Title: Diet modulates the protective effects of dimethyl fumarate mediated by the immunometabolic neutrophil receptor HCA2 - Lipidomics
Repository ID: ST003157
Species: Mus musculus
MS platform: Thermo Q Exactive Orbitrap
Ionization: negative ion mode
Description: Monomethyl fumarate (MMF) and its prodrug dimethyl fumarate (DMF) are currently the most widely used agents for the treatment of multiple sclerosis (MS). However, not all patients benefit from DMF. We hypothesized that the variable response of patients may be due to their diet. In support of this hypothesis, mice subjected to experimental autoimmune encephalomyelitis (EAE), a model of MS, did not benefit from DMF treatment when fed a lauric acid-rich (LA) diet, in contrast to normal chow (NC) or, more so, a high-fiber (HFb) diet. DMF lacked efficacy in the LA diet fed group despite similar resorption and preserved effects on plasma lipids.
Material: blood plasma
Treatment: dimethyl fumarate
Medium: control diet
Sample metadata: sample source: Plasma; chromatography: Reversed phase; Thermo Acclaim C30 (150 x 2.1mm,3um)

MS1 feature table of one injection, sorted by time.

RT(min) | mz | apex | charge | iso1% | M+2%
11.56 | 703.5498 | 6.8e4 | - | - | -
11.61 | 792.5800 | 6.6e5 | 1 | 44 | -
11.61 | 1528.1343 | 4.8e5 | 1 | 82 | -
11.61 | 869.6114 | 4.7e5 | - | - | -
11.61 | 1596.1215 | 3.6e5 | 1 | 97 | -
11.61 | 1665.1131 | 2.6e5 | - | - | -
11.61 | 908.5982 | 2.5e5 | 1 | 57 | -
11.61 | 769.5603 | 2.3e5 | - | - | -
11.61 | 879.6624 | 2.3e5 | - | - | -
11.61 | 780.5933 | 1.7e5 | 1 | 68 | -
11.66 | 906.6250 | 6.3e5 | 1 | 63 | -
11.66 | 1014.4909 | 4.2e5 | 1 | 44 | -
11.66 | 888.4717 | 1.9e5 | - | - | -
11.66 | 1082.4787 | 1.9e5 | - | - | -
11.66 | 818.5362 | 1.8e5 | - | - | -
11.66 | 934.6164 | 1.4e5 | 1 | 55 | -
11.66 | 956.4614 | 1.2e5 | - | - | -
11.66 | 1379.8430 | 1.0e5 | - | - | -
11.66 | 712.5305 | 9.8e4 | - | - | -
11.66 | 974.6119 | 8.4e4 | - | - | -
11.71 | 788.5832 | 6.1e5 | 1 | 44 | -
11.71 | 913.5827 | 5.5e5 | - | - | -
11.71 | 1554.1490 | 5.4e5 | 1 | 96 | -
11.71 | 1622.1345 | 3.6e5 | 1 | 94 | 46
11.71 | 1016.5876 | 3.5e5 | 1 | 61 | -
11.71 | 886.5832 | 2.6e5 | 1 | 59 | -
11.71 | 980.6761 | 2.5e5 | - | - | -
11.71 | 1690.1204 | 2.4e5 | 1 | 91 | -
11.71 | 762.5122 | 2.3e5 | - | - | -
11.71 | 890.6288 | 2.1e5 | - | - | -
11.71 | 1846.1645 | 2.0e5 | 1 | 88 | 43
11.71 | 1666.2079 | 1.8e5 | 1 | 92 | -
11.71 | 1084.5721 | 1.7e5 | 1 | 60 | -
11.71 | 1758.1066 | 1.4e5 | 1 | 112 | -
11.71 | 954.5708 | 1.4e5 | 1 | 52 | -
11.71 | 1734.1940 | 1.3e5 | 1 | 94 | -
11.71 | 728.5617 | 1.3e5 | - | - | -
11.71 | 1827.0957 | 1.2e5 | - | - | -
11.71 | 1022.5559 | 9.3e4 | - | - | -
11.71 | 1982.1386 | 8.6e4 | 1 | 82 | -
11.71 | 1802.1822 | 8.3e4 | 1 | 120 | -
11.71 | 895.6242 | 7.9e4 | - | - | -
11.71 | 1652.2240 | 7.3e4 | - | - | -
11.71 | 609.3423 | 7.1e4 | - | - | -
11.77 | 1642.2032 | 5.6e5 | 1 | 107 | 56
11.77 | 800.5621 | 5.1e5 | 1 | 50 | -
11.77 | 758.5719 | 3.9e5 | 1 | 43 | -
11.77 | 1710.1888 | 3.5e5 | 1 | 108 | 68
11.77 | 900.6342 | 3.4e5 | 1 | 50 | -
11.77 | 1472.8845 | 3.0e5 | 1 | 68 | -
11.77 | 1778.1771 | 2.9e5 | 1 | 102 | 67
11.77 | 1070.5283 | 2.8e5 | 1 | 61 | -
11.77 | 871.6239 | 2.6e5 | - | - | -
11.77 | 1692.2222 | 2.4e5 | 1 | 128 | 95
11.77 | 938.6102 | 2.3e5 | 1 | 53 | -
11.77 | 726.5462 | 2.2e5 | - | - | -
11.77 | 1760.2129 | 2.1e5 | 1 | 100 | 60
11.77 | 873.6017 | 2.0e5 | - | - | -
11.77 | 1138.5150 | 1.7e5 | 1 | 57 | -
11.77 | 1828.1997 | 1.4e5 | 1 | 99 | 81
11.77 | 1630.2114 | 1.4e5 | - | - | -
11.77 | 1676.2259 | 1.4e5 | - | - | -
11.77 | 873.6715 | 1.4e5 | - | - | -
11.77 | 1000.5906 | 1.3e5 | 1 | 55 | -
11.77 | 1914.1507 | 1.2e5 | 1 | 101 | 65
11.77 | 1562.1470 | 1.1e5 | - | - | -
11.77 | 2549.8094 | 1.0e5 | - | - | -
11.77 | 1795.1675 | 8.7e4 | 1 | 82 | -
11.77 | 986.5685 | 7.9e4 | - | - | -
11.77 | 1727.1841 | 7.9e4 | - | - | -
11.77 | 1054.5585 | 7.8e4 | - | - | -
11.77 | 1068.5801 | 6.1e4 | - | - | -
11.77 | 1076.5403 | 4.9e4 | - | - | -
11.82 | 1128.5599 | 6.3e5 | 1 | 53 | 15
11.82 | 1804.1909 | 5.3e5 | 1 | 123 | 65
11.82 | 978.5084 | 4.7e5 | 1 | 54 | -
11.82 | 1654.1403 | 4.7e5 | - | - | -
11.82 | 1723.1296 | 3.6e5 | - | - | -
11.82 | 1872.1780 | 3.6e5 | 1 | 103 | 56
11.82 | 846.5798 | 3.5e5 | - | - | -
11.82 | 932.6022 | 2.8e5 | 1 | 46 | -
11.82 | 1002.5398 | 2.6e5 | 1 | 79 | -
11.82 | 1940.1676 | 2.1e5 | 1 | 125 | 64
11.82 | 982.5550 | 1.7e5 | - | - | -
11.82 | 1006.5986 | 1.6e5 | 1 | 50 | -
11.82 | 968.6221 | 1.2e5 | - | - | -
11.82 | 2008.1546 | 1.2e5 | 1 | 106 | 51
11.82 | 941.5907 | 1.2e5 | 1 | 49 | -
11.82 | 1206.5024 | 9.6e4 | 1 | 63 | -
11.82 | 984.5596 | 9.1e4 | - | - | -
11.82 | 1036.6119 | 8.2e4 | - | - | -
11.82 | 2076.1469 | 7.7e4 | 1 | 96 | 70
11.82 | 1182.4679 | 7.1e4 | - | - | -
11.82 | 1122.5464 | 7.0e4 | - | - | -
11.82 | 970.5898 | 6.3e4 | - | - | -
11.82 | 1931.1420 | 5.0e4 | - | - | -
11.88 | 834.6044 | 4.6e5 | 1 | 49 | -
11.88 | 1046.4957 | 2.4e5 | 1 | 54 | -
11.88 | 909.6398 | 1.4e5 | 1 | 53 | -
11.88 | 1074.5875 | 1.3e5 | 1 | 44 | -
